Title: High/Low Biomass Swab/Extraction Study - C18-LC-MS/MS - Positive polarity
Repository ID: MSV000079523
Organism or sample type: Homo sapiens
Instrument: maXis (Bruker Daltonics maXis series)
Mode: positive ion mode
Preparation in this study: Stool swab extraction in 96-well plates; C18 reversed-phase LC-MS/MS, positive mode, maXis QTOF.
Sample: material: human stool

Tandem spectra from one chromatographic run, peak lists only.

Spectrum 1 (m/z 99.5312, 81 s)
|m/z|RA|
|-----|-----|
|79.0180|999|
|88.0198|890|
|97.0285|999|

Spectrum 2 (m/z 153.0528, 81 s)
|m/z|RA|
|-----|-----|
|85.0807|452|
|90.0628|510|
|91.0353|460|
|93.0725|394|
|107.0493|379|
|129.0235|416|
|137.0930|408|
|140.0418|554|
|145.0622|416|
|153.0530|999|

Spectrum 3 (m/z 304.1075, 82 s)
|m/z|RA|
|-----|-----|
|137.0605|383|
|143.1095|374|
|175.0838|260|
|181.0543|379|
|214.1362|292|
|237.9762|260|
|245.0720|999|
|249.1018|278|
|257.0562|287|
|263.0823|721|

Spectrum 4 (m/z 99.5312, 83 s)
|m/z|RA|
|-----|-----|
|88.0236|999|
|89.1069|494|

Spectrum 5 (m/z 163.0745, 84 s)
|m/z|RA|
|-----|-----|
|103.0171|539|
|105.0346|556|
|111.0437|495|
|117.0692|565|
|127.0775|539|
|139.0320|669|
|139.9886|730|
|140.9941|513|
|141.0295|487|
|163.0735|999|

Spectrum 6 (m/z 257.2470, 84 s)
|m/z|RA|
|-----|-----|
|133.0961|803|
|139.0156|598|
|149.0282|637|
|154.0897|774|
|165.0917|617|
|180.0865|656|
|187.1685|617|
|202.1052|685|
|221.0800|999|
|229.0716|578|

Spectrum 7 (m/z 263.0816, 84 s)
|m/z|RA|
|-----|-----|
|133.0495|473|
|143.1060|683|
|162.0101|451|
|164.9946|586|
|182.0882|451|
|193.0595|511|
|206.1188|518|
|241.0582|759|
|242.1750|488|
|263.0836|999|

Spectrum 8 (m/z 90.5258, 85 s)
|m/z|RA|
|-----|-----|
|88.0236|999|

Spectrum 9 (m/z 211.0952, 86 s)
|m/z|RA|
|-----|-----|
|105.0338|561|
|149.0610|999|
|150.0627|549|
|171.0819|678|
|178.0582|391|
|182.0797|403|
|195.0661|374|
|195.1267|590|
|201.0749|421|
|211.0922|695|

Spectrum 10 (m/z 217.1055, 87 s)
|m/z|RA|
|-----|-----|
|100.0362|136|
|125.9838|140|
|139.0455|136|
|157.0780|145|
|158.0666|156|
|177.0677|156|
|181.0836|136|
|183.1014|250|
|186.0522|151|
|217.1039|999|

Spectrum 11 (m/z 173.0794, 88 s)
|m/z|RA|
|-----|-----|
|109.1038|359|
|111.0829|481|
|113.1001|323|
|114.0910|599|
|137.0605|481|
|140.0419|353|
|154.0922|364|
|155.1086|338|
|163.0518|420|
|173.0783|999|

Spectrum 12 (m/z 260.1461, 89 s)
|m/z|RA|
|-----|-----|
|100.9730|117|
|126.9923|117|
|143.1062|174|
|162.0774|155|
|171.0853|578|
|179.0837|244|
|180.0592|120|
|180.0905|999|
|187.0734|120|
|199.0663|319|
